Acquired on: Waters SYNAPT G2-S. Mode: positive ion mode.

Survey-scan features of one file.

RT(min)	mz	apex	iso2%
4.49	468.3453	2.6e3	-
4.49	330.1722	1.7e3	-
4.55	137.0949	4.0e3	-
4.55	534.2934	2.5e3	-
4.55	137.0630	2.1e3	-
4.55	315.1443	2.0e3	-
4.61	574.2171	2.1e3	-
4.70	572.3327	5.4e3	-
4.70	664.4153	3.4e3	-
4.70	463.1199	3.3e3	-
4.70	598.3323	3.3e3	-
4.70	590.1916	2.6e3	-
4.70	515.2830	2.3e3	-
4.70	122.0235	2.2e3	-
4.76	616.3432	2.5e3	-
4.76	485.2824	1.9e3	-
4.84	512.3331	2.7e3	-
4.90	612.3055	1.1e4	-
4.90	560.3348	3.4e3	-
4.90	323.2360	3.3e3	-
4.90	342.3073	3.0e3	-
4.90	268.2631	3.0e3	-
4.90	835.2349	2.4e3	-
4.90	495.2862	2.3e3	-
4.90	783.5687	2.2e3	-
4.99	653.4237	4.5e3	-
4.99	614.4124	3.9e3	-
4.99	534.2270	3.5e3	-
4.99	663.4507	2.9e3	-
4.99	761.2172	2.7e3	-
4.99	495.2583	2.2e3	-
5.05	260.1850	1.1e4	-
5.05	577.3575	6.0e3	-
5.05	343.2621	5.5e3	-
5.05	559.3514	5.5e3	-
5.05	447.3079	4.6e3	-
5.05	482.3495	4.1e3	-
5.05	590.3412	3.9e3	-
5.05	554.2876	3.1e3	-
5.05	571.3233	2.5e3	-
5.11	411.2877	1.2e4	-
5.11	552.2700	1.2e4	-
5.11	240.2319	8.1e3	-
5.11	297.1841	7.9e3	-
5.11	311.1998	7.8e3	-
5.11	243.0872	7.6e3	-
5.11	536.3342	7.0e3	-
5.11	385.2724	6.5e3	-
5.11	608.2358	5.1e3	-
5.11	271.2050	5.1e3	-
5.11	311.2363	4.0e3	-
5.11	629.3270	3.9e3	-
5.11	463.2394	3.1e3	-
5.11	225.1259	3.0e3	-
5.11	261.1635	2.6e3	-
5.19	307.2410	1.2e4	-
5.19	406.2930	9.7e3	-
5.19	431.3136	9.3e3	-
5.19	427.2828	7.5e3	-
5.19	645.3236	7.4e3	-
5.19	596.3296	7.4e3	-
5.19	407.2941	7.3e3	-
5.19	455.3130	6.9e3	-
5.19	285.1844	6.9e3	-
5.19	473.3239	6.6e3	-
5.19	437.3033	6.5e3	-
5.19	395.2928	6.4e3	-
5.19	409.3080	6.4e3	-
5.19	425.3026	5.6e3	-
5.19	453.2962	5.1e3	-
5.19	471.3081	4.9e3	-
5.19	432.3129	4.7e3	-
5.19	423.2862	4.2e3	-
5.19	761.4687	4.1e3	-
5.19	333.2202	3.9e3	-
5.19	443.3136	3.5e3	-
5.19	409.2721	3.4e3	-
5.19	441.2974	3.1e3	-
5.19	106.0498	3.1e3	-
5.19	573.3373	2.6e3	-
5.19	173.0947	2.5e3	-
5.19	487.3025	2.1e3	-
5.26	526.3117	1.1e4	-
5.26	649.3547	9.5e3	-
5.26	313.0695	8.0e3	-
5.26	538.3820	7.6e3	-
5.26	489.1006	6.9e3	-
5.26	508.3006	6.5e3	-
5.26	528.2682	6.3e3	-
5.26	415.0993	4.1e3	-
5.26	688.3433	3.7e3	-
5.26	419.2926	3.1e3	-
5.34	512.2655	6.4e3	-
5.34	530.2770	5.2e3	-
5.34	246.1560	3.7e3	-
5.34	648.3431	2.8e3	-
5.40	246.1807	1.2e4	-
5.40	546.3359	2.8e3	-
5.40	511.2838	2.2e3	-
5.40	612.1809	1.9e3	-
5.48	351.2306	1.0e4	-
5.48	325.2127	5.5e3	-
5.48	421.2691	4.2e3	-
5.48	584.2638	4.1e3	-
5.48	558.2934	4.0e3	-
5.48	544.2646	3.9e3	-
5.48	562.3223	3.3e3	-
5.48	590.1932	3.0e3	-
5.48	669.3995	2.3e3	-
5.48	458.4704	1.8e3	-
5.54	688.3147	6.4e3	-
5.54	363.2855	6.3e3	-
5.54	616.3443	5.3e3	-
5.54	610.1857	4.8e3	-
5.54	441.2391	4.2e3	-
5.54	381.2498	3.0e3	-
5.54	550.6253	2.2e3	-
5.54	203.1791	2.1e3	-
5.54	240.2682	1.9e3	-
5.61	505.2903	1.2e4	-
5.61	243.1014	1.1e4	-
5.61	637.2708	8.1e3	-
5.61	383.1114	7.4e3	-
5.61	510.2863	7.3e3	-
5.61	595.3236	7.2e3	-
5.61	308.1037	6.1e3	-
5.61	671.3359	5.9e3	-
5.61	436.1582	4.7e3	-
5.61	123.0442	4.6e3	-
5.61	374.2508	4.6e3	-
5.61	226.1800	3.8e3	-
5.61	532.2906	3.1e3	-
5.61	533.2916	2.7e3	-
5.61	577.3105	2.6e3	-
5.61	439.2874	2.3e3	-
5.61	322.2107	1.6e3	-
5.61	169.1336	1.5e3	-
5.69	689.3256	1.2e4	-
5.69	120.0809	8.8e3	-
5.69	484.3604	5.5e3	-
5.69	209.1533	4.6e3	-
5.69	489.3181	4.4e3	-
5.69	507.2618	3.3e3	-
5.69	611.3174	1.8e3	-
5.69	194.1542	1.7e3	-
5.75	703.3054	1.0e4	-
5.75	409.2775	2.0e3	-
5.75	629.3272	1.8e3	-
5.75	415.3026	1.6e3	-
5.83	131.0855	1.2e4	-
5.83	201.1635	1.1e4	-
5.83	448.3036	1.1e4	-
5.83	834.6068	1.1e4	-
5.83	799.5691	9.9e3	-
5.83	287.1995	9.4e3	-
5.83	133.1013	9.3e3	-
5.83	595.2827	9.2e3	-
5.83	187.1478	8.9e3	-
5.83	299.1999	8.6e3	-
5.83	521.1798	8.3e3	-
5.83	105.0699	6.4e3	-
5.83	301.2152	6.3e3	-
5.83	221.1533	5.7e3	-
5.83	207.1378	5.2e3	-
5.83	117.0701	5.0e3	-
5.83	228.1825	4.7e3	-
5.83	485.2049	4.7e3	-
5.83	193.1220	4.5e3	-
5.83	107.0856	4.3e3	-
5.83	469.2305	4.3e3	-
5.83	489.2336	4.1e3	-
5.83	523.1792	3.8e3	-
5.83	121.1012	3.7e3	-
5.83	275.1995	3.7e3	-
5.83	233.1532	3.6e3	-
5.83	235.1686	3.5e3	-
5.83	118.0652	3.5e3	-
5.83	249.1844	3.1e3	-
5.83	229.1940	2.8e3	-
5.83	149.1323	2.8e3	-
5.83	195.1381	2.8e3	-
5.83	181.1222	2.7e3	-
5.83	543.1629	2.5e3	-
5.83	109.1011	2.5e3	-
5.83	123.1169	2.3e3	-
5.83	267.1737	2.2e3	-
5.83	163.1482	2.0e3	-
5.83	459.2408	1.5e3	-
5.90	647.3392	8.9e3	-
5.90	428.2782	8.2e3	-
5.90	187.0963	6.7e3	-
5.90	687.3308	5.1e3	-
5.90	304.2108	5.1e3	-
5.90	486.2811	5.0e3	-
5.90	673.3520	4.7e3	-
5.90	502.3119	3.6e3	-
5.90	397.1828	3.3e3	-
5.90	796.5219	3.2e3	-
5.90	356.0709	3.1e3	-
5.90	289.2152	2.9e3	-
